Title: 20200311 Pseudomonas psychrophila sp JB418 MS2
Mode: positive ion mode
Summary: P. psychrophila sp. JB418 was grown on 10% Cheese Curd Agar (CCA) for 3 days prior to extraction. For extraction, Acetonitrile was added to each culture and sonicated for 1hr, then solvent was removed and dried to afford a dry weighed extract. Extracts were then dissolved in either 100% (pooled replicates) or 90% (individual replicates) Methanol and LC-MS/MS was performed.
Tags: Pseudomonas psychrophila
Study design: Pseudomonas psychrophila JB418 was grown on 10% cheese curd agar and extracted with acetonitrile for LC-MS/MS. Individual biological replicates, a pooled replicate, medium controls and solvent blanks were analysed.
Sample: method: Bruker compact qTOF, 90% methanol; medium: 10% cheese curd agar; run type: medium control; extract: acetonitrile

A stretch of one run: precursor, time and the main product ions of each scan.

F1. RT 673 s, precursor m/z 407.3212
196.1125  100.0 / 405.2610  94.8 / 180.0835  33.9 /
178.0806  28.7 / 181.0856  27.5 / 179.0805  19.8 /
390.2216  18.3 / 149.0242  12.9 / 165.0730  12.8 /
197.1165  12.0 / 174.9876  9.6 / 194.1015  9.3 /
165.0205  9.2 / 210.1215  8.3

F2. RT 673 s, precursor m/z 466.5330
466.5391  100.0 / 170.1190  7.7 / 464.3127  7.7 /
172.1150  7.5 / 260.9820  6.5 / 183.9939  5.7 /
206.9983  5.7 / 335.1866  5.6 / 200.1418  5.4 /
188.1363  5.1 / 190.0710  5.0 / 242.2759  5.0 /
185.1341  4.8 / 215.1057  4.8

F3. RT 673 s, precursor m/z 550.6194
550.6268  100.0 / 254.9846  5.6 / 200.9795  5.3 /
189.0333  4.9 / 155.0959  4.6 / 298.3302  4.1 /
178.9944  3.8 / 206.8811  3.8 / 254.1603  3.8 /
164.0859  3.6 / 339.1958  3.4 / 493.3348  3.4 /
547.8364  3.4 / 229.0717  3.3

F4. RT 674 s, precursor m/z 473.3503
473.3433  100.0 / 172.1169  36.3 / 471.3643  8.9 /
173.1197  5.6 / 302.2575  2.7 / 313.0584  2.3 /
321.9532  2.2 / 225.1286  2.0 / 387.1939  2.0 /
337.2134  1.8 / 416.7409  1.8 / 231.0521  1.7 /
210.0768  1.7 / 273.1713  1.7

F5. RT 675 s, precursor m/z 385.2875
203.9387  100.0 / 175.0188  94.6 / 218.0999  94.6 /
215.9589  93.2 / 297.2914  86.5 / 211.9329  78.4 /
171.0079  73.0 / 185.0036  73.0 / 266.0768  73.0 /
284.0175  70.3 / 151.9965  66.2 / 188.0184  64.9 /
340.0311  64.9 / 165.0639  63.5

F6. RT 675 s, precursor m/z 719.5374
719.5291  100.0 / 184.0737  30.9 / 217.0151  6.5 /
367.2511  4.7 / 464.2419  4.4 / 167.0115  4.2 /
355.1371  4.0 / 427.2883  4.0 / 539.2512  3.7 /
261.0616  3.7 / 303.1555  3.5 / 475.6671  3.5 /
716.9609  3.5 / 522.1130  3.5

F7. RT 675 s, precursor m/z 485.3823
485.3829  100.0 / 191.9696  6.0 / 174.1324  5.3 /
173.0123  4.7 / 172.1169  4.6 / 149.0970  4.5 /
283.2667  4.2 / 223.0596  3.9 / 228.2398  3.9 /
290.1008  3.7 / 238.9300  3.6 / 344.0533  3.4 /
257.2655  3.2 / 224.9463  3.1

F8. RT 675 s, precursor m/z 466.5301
466.5320  100.0 / 464.3116  13.9 / 347.1212  9.1 /
154.9858  7.7 / 177.1014  6.4 / 242.0472  6.4 /
247.0284  6.3 / 464.3615  6.2 / 375.9167  5.9 /
403.1584  5.8 / 173.0152  5.1 / 182.0440  5.1 /
215.0244  5.1 / 300.2024  4.6

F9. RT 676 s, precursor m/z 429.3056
311.2928  100.0 / 427.3409  33.3 / 301.1453  28.0 /
167.1114  17.8 / 171.0123  16.5 / 187.0063  15.4 /
427.2593  14.8 / 165.0195  14.1 / 312.2982  13.4 /
238.0995  12.3 / 174.0104  11.9 / 315.1403  11.2 /
163.0202  11.0 / 351.7838  10.8

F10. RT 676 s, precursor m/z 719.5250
719.5322  100.0 / 184.0726  60.2 / 184.1232  10.5 /
151.1483  8.5 / 184.1508  6.7 / 291.2419  6.5 /
193.1265  6.4 / 233.1664  6.4 / 247.1279  6.2 /
247.2895  6.2 / 292.2299  6.0 / 301.1073  6.0 /
306.3744  6.0 / 355.2252  6.0

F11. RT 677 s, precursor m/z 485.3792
485.3814  100.0 / 483.2441  11.7 / 483.3903  8.4 /
256.2658  7.0 / 279.2457  6.4 / 201.8826  5.7 /
442.4353  5.6 / 165.0973  5.5 / 174.0192  5.4 /
285.2770  5.4 / 384.6734  5.4 / 160.9711  5.3 /
173.0938  5.3 / 228.2309  5.3

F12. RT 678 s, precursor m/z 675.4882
184.0874  100.0 / 361.2881  52.6 / 423.2153  50.0 /
469.1238  49.3 / 155.0737  45.4 / 172.1102  45.4 /
278.1511  44.1 / 226.1346  42.1 / 522.4581  40.8 /
635.4039  40.8 / 252.2320  38.1 / 186.9825  37.5 /
355.2787  37.5 / 402.8873  36.8

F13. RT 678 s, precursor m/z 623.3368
291.1073  100.0 / 225.0847  87.4 / 161.0975  46.7 /
621.5009  45.0 / 355.2230  44.5 / 467.2407  44.5 /
317.1490  42.9 / 234.1499  41.8 / 621.4439  37.4 /
277.2423  35.7 / 323.1281  34.6 / 467.2001  34.6 /
224.1058  31.9 / 621.3972  31.9

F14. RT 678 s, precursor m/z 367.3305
324.3238  100.0 / 336.3321  9.0 / 163.1635  8.4 /
325.3456  8.3 / 229.9149  6.8 / 147.1204  6.7 /
195.1365  6.7 / 294.9095  6.5 / 269.0333  6.4 /
239.1405  6.0 / 198.9989  5.8 / 173.0457  5.7 /
194.1571  5.7 / 200.0135  5.5

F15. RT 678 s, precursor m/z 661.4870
661.4876  100.0 / 184.0723  48.6 / 659.3408  7.3 /
311.1299  5.6 / 184.1057  4.8 / 185.0721  4.5 /
355.2869  4.4 / 186.0944  4.4 / 247.0534  4.3 /
355.7094  4.2 / 189.1218  3.9 / 226.9579  3.9 /
658.4066  3.8 / 184.8912  3.7

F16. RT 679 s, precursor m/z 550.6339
550.6261  100.0 / 163.0168  3.1 / 548.5938  3.0 /
548.3886  2.9 / 324.9624  2.8 / 405.2708  2.1 /
548.3403  2.1 / 223.2219  1.9 / 246.0884  1.9 /
342.2239  1.9 / 347.7557  1.8 / 307.2017  1.8 /
334.1773  1.8 / 291.9899  1.8

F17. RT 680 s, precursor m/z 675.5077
675.5044  100.0 / 184.0737  8.7 / 341.1023  6.4 /
383.1406  5.6 / 672.5183  5.5 / 409.1013  4.8 /
383.1793  4.3 / 437.3073  4.0 / 521.2501  3.8 /
206.8859  3.7 / 235.0494  3.7 / 315.1233  3.7 /
333.2200  3.7 / 336.1822  3.7

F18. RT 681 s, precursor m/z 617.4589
617.4590  100.0 / 172.1160  11.9 / 319.2657  10.8 /
563.8335  9.7 / 233.1975  8.8 / 308.3166  8.8 /
159.0842  8.5 / 320.2456  7.8 / 466.1145  7.6 /
184.8134  7.4 / 359.9942  7.0 / 603.9582  7.0 /
341.3812  6.6 / 318.2495  6.4

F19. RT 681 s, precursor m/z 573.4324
573.4369  100.0 / 233.2012  7.4 / 502.4667  6.0 /
192.9663  5.2 / 165.0891  5.1 / 200.9239  4.6 /
543.4037  4.6 / 571.2809  4.6 / 390.2267  4.2 /
559.4451  4.2 / 409.3654  4.0 / 341.3185  3.9 /
174.0008  3.8 / 200.9450  3.5

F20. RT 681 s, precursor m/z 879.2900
471.1031  100.0 / 473.1033  54.1 / 472.1055  18.7 /
172.1152  16.3 / 474.1053  8.8 / 475.1144  5.1 /
286.0341  2.5 / 173.1174  1.6 / 270.0219  1.2

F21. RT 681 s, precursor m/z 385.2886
167.0348  100.0 / 383.2958  78.2 / 202.0333  75.3 /
324.3293  70.3 / 186.9875  61.4 / 172.0204  59.4 /
185.8931  59.4 / 157.9848  56.4 / 198.9757  56.4 /
184.9077  54.4 / 314.1392  53.5 / 161.0593  51.5 /
199.0631  50.5 / 170.0049  49.5

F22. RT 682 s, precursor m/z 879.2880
471.1038  100.0 / 473.1008  51.6 / 472.1056  24.5 /
172.1158  20.0 / 474.1187  6.7 / 475.0995  4.9 /
286.0385  2.2 / 268.0182  1.8 / 288.0385  1.6 /
270.0367  1.5 / 173.1172  1.2

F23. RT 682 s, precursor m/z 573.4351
573.4339  100.0 / 253.1480  4.0 / 258.1893  3.6 /
571.4388  3.3 / 173.1262  3.2 / 323.1613  3.1 /
571.8810  3.1 / 146.1120  3.0 / 318.2548  3.0 /
501.3159  3.0 / 191.0112  2.9 / 295.3000  2.8 /
406.2250  2.8 / 503.4884  2.8

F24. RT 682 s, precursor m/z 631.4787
631.4789  100.0 / 330.1816  3.6 / 423.2453  3.6 /
321.3327  3.4 / 391.7617  2.9 / 503.1288  2.9 /
391.1447  2.8 / 202.0037  2.6 / 346.1063  2.6 /
422.0276  2.6 / 613.4216  2.6 / 345.1991  2.5 /
172.1090  2.5 / 366.0155  2.4

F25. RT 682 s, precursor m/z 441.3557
441.3512  100.0 / 157.0144  11.7 / 316.0371  8.7 /
162.8819  8.1 / 163.1088  7.2 / 335.3100  6.9 /
172.0111  6.8 / 182.9335  6.7 / 325.3191  6.7 /
214.8480  6.5 / 377.2266  6.5 / 253.0293  6.2 /
301.1395  6.1 / 147.1120  5.9

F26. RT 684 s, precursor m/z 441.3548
441.3526  100.0 / 222.0592  2.8 / 217.1619  2.4 /
399.2840  2.2 / 439.2036  2.0 / 285.9169  1.9 /
189.0157  1.8 / 211.1280  1.8 / 217.0480  1.8 /
200.0344  1.6 / 263.1599  1.6 / 154.9600  1.6 /
163.9978  1.6 / 239.1840  1.6

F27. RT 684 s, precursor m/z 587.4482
587.4508  100.0 / 247.2139  6.2 / 170.1141  6.0 /
182.0078  6.0 / 167.0376  5.1 / 261.0168  4.9 /
328.2733  4.9 / 319.2889  4.4 / 316.1562  4.1 /
468.1129  3.9 / 317.8744  3.9 / 466.1193  3.9 /
348.9915  3.8 / 148.9811  3.7

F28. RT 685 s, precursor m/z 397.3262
397.3232  100.0 / 173.0166  14.4 / 145.0317  10.0 /
187.0207  9.1 / 199.0075  8.1 / 184.9248  7.5 /
155.9749  7.0 / 171.0449  7.0 / 339.3396  6.9 /
160.9938  6.8 / 247.2659  5.7 / 190.0272  5.6 /
160.0106  5.4 / 198.0540  5.4

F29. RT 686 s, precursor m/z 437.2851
161.0736  100.0 / 174.0736  89.2 / 316.1775  83.8 /
188.0126  75.7 / 297.2401  71.6 / 151.0367  70.3 /
155.0222  67.6 / 203.0639  67.6 / 349.2381  66.2 /
245.1570  64.8 / 435.2407  63.5 / 209.0296  62.2 /
144.9785  60.8 / 171.0889  60.8

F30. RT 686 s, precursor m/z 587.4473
587.4490  100.0 / 343.0936  2.3 / 309.3234  2.2 /
446.2416  2.1 / 430.1830  2.1 / 292.2212  2.0 /
466.1170  1.8 / 245.2254  1.7 / 381.2343  1.5 /
327.2925  1.5 / 492.7914  1.4 / 169.0846  1.3 /
310.3181  1.3 / 318.2360  1.3

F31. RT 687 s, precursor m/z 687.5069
687.4992  100.0 / 685.3932  11.2 / 685.4329  8.6 /
393.9981  7.1 / 156.1372  6.6 / 385.2309  6.4 /
684.4602  6.1 / 605.9503  6.0 / 175.0334  5.8 /
273.1837  5.8 / 154.9003  5.6 / 307.2007  5.6 /
176.9268  5.5 / 490.9416  5.5

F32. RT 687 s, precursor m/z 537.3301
256.2622  100.0 / 311.2961  100.0 / 284.2950  40.8 /
283.2598  36.3 / 282.2775  32.8 / 190.8728  31.4 /
408.7961  29.2 / 336.8113  26.9 / 172.8612  25.5 /
273.7921  21.9 / 451.2327  21.9 / 318.7896  21.7 /
184.9896  19.8 / 256.7991  18.2

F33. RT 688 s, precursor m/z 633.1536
631.4659  100.0 / 633.1598  64.1 / 631.5219  56.8 /
355.0660  15.6 / 251.1422  15.1 / 284.0525  14.1 /
495.4561  14.1 / 191.0135  13.8 / 425.9940  13.8 /
175.0184  13.5 / 197.8946  13.5 / 631.5771  13.5 /
206.0869  13.0 / 225.0471  13.0

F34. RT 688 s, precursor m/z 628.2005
625.3879  100.0 / 355.0704  92.5 / 223.0633  86.0 /
225.0422  67.7 / 149.0467  51.1 / 626.3891  46.2 /
299.0551  44.1 / 285.0129  38.2 / 357.0763  37.4 /
297.0777  36.8 / 266.9958  35.5 / 207.0323  35.2 /
321.3210  34.7 / 359.0565  31.7

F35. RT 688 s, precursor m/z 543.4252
543.4186  100.0 / 256.2595  21.2 / 311.2943  11.0 /
312.2961  8.8 / 257.2623  7.0 / 283.2650  5.9 /
541.5457  5.1 / 189.0076  4.2 / 237.9526  4.1 /
285.2945  4.0 / 318.2569  4.0 / 180.0617  3.9 /
261.8632  3.8 / 216.0361  3.7

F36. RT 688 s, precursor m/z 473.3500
473.3462  100.0 / 172.1162  90.3 / 173.1194  11.5 /
174.1120  9.0 / 471.3667  5.6 / 286.0394  3.2 /
288.0270  2.7 / 196.1039  2.7 / 471.1002  2.6 /
270.0285  2.3 / 347.8024  2.3 / 175.1170  2.2 /
233.2106  2.2 / 148.9662  2.1

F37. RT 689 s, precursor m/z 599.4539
599.4493  100.0 / 597.4078  6.8 / 283.2630  3.4 /
597.3325  2.7 / 597.5042  2.6 / 318.2438  2.3 /
173.1159  2.2 / 413.2153  2.1 / 453.4035  2.1 /
407.2061  2.0 / 151.0530  1.9 / 592.5792  1.8 /
269.2406  1.8 / 161.0615  1.7

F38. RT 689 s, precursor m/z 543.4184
543.4257  100.0 / 311.2987  12.5 / 256.2612  11.9 /
541.5494  6.6 / 152.0374  6.0 / 257.2842  5.3 /
312.3150  5.1 / 333.6833  5.1 / 284.2683  4.9 /
216.0390  4.4 / 231.1059  4.3 / 167.9944  4.2 /
285.2961  4.2 / 305.7294  4.1

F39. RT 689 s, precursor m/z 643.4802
308.3093  100.0 / 447.2899  86.7 / 166.9975  71.1 /
318.2535  67.8 / 473.1420  66.7 / 504.3327  65.5 /
595.3439  64.5 / 174.0049  60.0 / 293.2139  56.7 /
640.9538  56.7 / 290.1542  54.4 / 611.0888  50.0 /
336.3427  48.9 / 346.8022  48.9

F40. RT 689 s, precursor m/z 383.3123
184.0006  100.0 / 172.0236  87.8 / 212.0394  84.4 /
294.3099  82.2 / 174.0103  77.8 / 144.9774  72.2 /
171.0199  67.8 / 338.3199  65.6 / 187.0389  64.5 /
301.1923  64.5 / 185.0311  58.9 / 249.0919  58.9 /
173.0111  57.8 / 199.0149  57.8

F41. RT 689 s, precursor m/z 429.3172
429.3170  100.0 / 311.2969  11.7 / 312.2954  3.5 /
427.3283  2.9 / 315.1326  2.6 / 167.1098  2.3 /
302.1465  2.2 / 312.3325  2.1 / 185.1159  2.0 /
155.0060  1.9 / 189.0196  1.8 / 196.0922  1.8 /
184.8892  1.7 / 145.0179  1.6

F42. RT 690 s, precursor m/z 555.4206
555.4216  100.0 / 553.3382  3.8 / 552.6531  3.6 /
553.3049  2.6 / 195.0725  2.0 / 187.0299  1.7 /
200.0571  1.7 / 246.0533  1.6 / 553.6716  1.5 /
238.1294  1.5 / 185.0569  1.4 / 316.2267  1.4 /
154.9643  1.4 / 241.1393  1.3

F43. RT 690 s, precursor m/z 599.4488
599.4440  100.0 / 597.3547  7.6 / 224.0635  4.1 /
215.1017  3.8 / 313.3358  3.6 / 318.2371  3.3 /
597.3976  3.1 / 597.4398  3.1 / 297.2900  3.0 /
471.1367  2.6 / 190.0592  2.5 / 305.2106  2.5 /
268.0236  2.4 / 415.2608  2.3

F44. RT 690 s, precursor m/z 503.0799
172.1174  100.0 / 501.3804  92.4 / 501.4530  34.4 /
317.2526  10.4 / 365.9010  9.6 / 300.0937  8.0 /
181.0297  7.4 / 501.3066  6.9 / 174.1051  6.8 /
359.1649  6.8 / 176.1522  6.3 / 330.9191  6.3 /
189.0341  5.8 / 231.9394  5.8

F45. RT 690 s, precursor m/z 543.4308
312.2934  100.0 / 541.5444  96.1 / 311.2934  90.1 /
256.2601  78.0 / 257.2673  71.9 / 284.2662  57.6 /
158.0139  50.7 / 285.2365  50.7 / 318.2391  50.7 /
284.2930  46.2 / 187.9691  45.4 / 285.3118  45.4 /
272.0688  43.9 / 184.9877  42.4

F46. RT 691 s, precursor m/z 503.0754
172.1163  100.0 / 501.3704  44.2 / 501.4717  7.4 /
318.2301  7.0 / 173.1348  5.9 / 383.0134  5.1 /
500.4127  5.1 / 493.2896  4.6 / 460.3359  4.3 /
405.2805  4.2 / 371.1854  4.1 / 468.1027  4.0 /
209.1418  3.6 / 208.1317  3.3

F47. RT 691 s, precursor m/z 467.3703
467.3722  100.0 / 172.1139  16.1 / 152.9761  2.5 /
277.2341  2.3 / 303.1520  2.0 / 260.1666  1.9 /
159.0065  1.8 / 287.7850  1.8 / 164.9774  1.7 /
318.2625  1.7 / 421.2300  1.6 / 159.9909  1.6 /
158.0181  1.5 / 165.0207  1.5

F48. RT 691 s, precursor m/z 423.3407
423.3416  100.0 / 189.0098  12.2 / 213.1754  10.2 /
149.0275  9.3 / 297.1454  7.1 / 193.0622  7.0 /
222.0174  6.7 / 264.0722  6.2 / 219.0312  5.8 /
383.2367  5.5 / 379.1934  5.2 / 241.2359  5.1 /
167.0356  5.0 / 404.2626  5.0

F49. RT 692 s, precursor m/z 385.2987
324.3357  100.0 / 147.1220  86.9 / 383.3176  86.9 /
256.9153  83.3 / 294.3098  78.6 / 165.1668  77.4 /
145.9849  73.8 / 155.0037  71.4 / 157.9698  70.2 /
189.0999  67.9 / 259.0911  67.9 / 184.9922  60.7 /
175.0075  59.5 / 158.0238  58.3

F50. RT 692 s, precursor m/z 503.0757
172.1176  100.0 / 501.3739  83.0 / 173.1160  15.2 /
224.0865  9.9 / 210.1106  9.4 / 174.1043  7.8 /
316.1996  7.3 / 455.1483  7.1 / 187.0759  6.9 /
256.9584  6.9 / 335.2079  6.9 / 211.2355  6.8 /
206.8686  6.6 / 342.2610  6.6

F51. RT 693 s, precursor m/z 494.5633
494.5596  100.0 / 472.3438  6.1 / 352.8224  6.0 /
385.2426  5.6 / 300.0396  5.2 / 336.8058  5.2 /
208.8873  5.0 / 170.8770  4.6 / 381.8205  4.4 /
162.9918  4.3 / 184.8947  4.2 / 195.0169  4.1 /
203.8036  4.1 / 303.2674  4.1

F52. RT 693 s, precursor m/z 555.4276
555.4240  100.0 / 553.3212  11.9 / 553.2437  5.1 /
362.2430  4.1 / 552.7021  4.0 / 151.1556  3.8 /
303.9632  3.7 / 248.2560  3.6 / 266.1436  3.5 /
299.3590  3.5 / 321.9908  3.4 / 331.2620  3.3 /
180.9832  3.2 / 552.6266  3.1

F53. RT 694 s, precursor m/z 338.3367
256.2604  100.0 / 173.1454  14.2 / 219.1771  13.4 /
149.0008  13.2 / 155.0573  11.8 / 153.1416  11.0 /
175.0189  10.6 / 184.8849  10.6 / 166.9910  10.4 /
280.2528  10.2 / 152.9786  9.1 / 291.2788  9.1 /
145.0174  8.9 / 200.1951  8.9

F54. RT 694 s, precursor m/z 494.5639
494.5624  100.0 / 318.8008  6.0 / 249.1128  5.4 /
363.7899  5.1 / 248.8430  4.7 / 336.7965  4.4 /
492.7843  4.0 / 189.0286  3.8 / 290.7868  3.6 /
188.0236  3.5 / 215.1425  3.3 / 378.2502  3.3 /
164.9727  3.3 / 270.3077  3.1

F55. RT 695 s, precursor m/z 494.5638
494.5639  100.0 / 304.2180  5.1 / 190.8722  4.4 /
163.1303  3.6 / 453.9339  3.6 / 316.8082  3.3 /
154.8821  3.2 / 318.8190  3.2 / 200.8632  3.1 /
235.0929  3.1 / 381.7955  3.1 / 270.3049  3.0 /
178.8680  3.0 / 228.0387  3.0

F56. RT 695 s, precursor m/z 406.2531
406.2508  100.0 / 196.1117  15.6 / 181.0874  15.6 /
180.0806  10.3 / 194.0932  7.0 / 197.1158  5.8 /
165.0743  5.7 / 171.0619  5.6 / 172.1162  5.4 /
199.1031  4.4 / 178.1005  4.2 / 178.0734  4.1 /
292.2245  4.1 / 168.0616  4.0

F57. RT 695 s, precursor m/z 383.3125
164.9693  100.0 / 239.2251  100.0 / 187.0050  89.5 /
150.9811  87.7 / 324.3181  87.7 / 223.9824  86.0 /
296.3501  84.2 / 148.9881  82.4 / 170.0150  80.7 /
219.0203  79.0 / 158.9961  75.4 / 182.0000  75.4 /
188.9974  75.4 / 196.0924  73.7

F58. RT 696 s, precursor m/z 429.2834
427.2397  100.0 / 301.1461  29.4 / 427.3325  27.7 /
311.2916  25.3 / 315.1148  20.5 / 383.3158  16.0 /
162.9652  15.0 / 311.0595  14.5 / 312.2874  13.6 /
148.9739  13.2 / 317.2253  12.9 / 203.1367  12.2 /
313.2830  11.7 / 383.2208  11.4

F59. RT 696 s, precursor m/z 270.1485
228.2306  100.0 / 189.0076  96.9 / 162.9942  46.1 /
177.0058  44.0 / 185.0445  43.5 / 268.2592  36.8 /
184.9790  35.7 / 229.2312  32.1 / 195.0769  30.6 /
204.0420  29.0 / 205.0162  29.0 / 254.2618  27.5 /
148.9758  26.4 / 200.0287  25.9

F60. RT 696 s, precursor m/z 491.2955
210.1017  100.0 / 489.3463  44.1 / 423.3022  42.0 /
424.3055  41.5 / 289.0413  34.4 / 196.0970  32.3 /
298.9922  31.3 / 423.3516  29.7 / 147.0032  26.7 /
184.8973  25.1 / 187.8297  25.1 / 361.1378  25.1 /
172.0167  24.6 / 251.0472  24.6
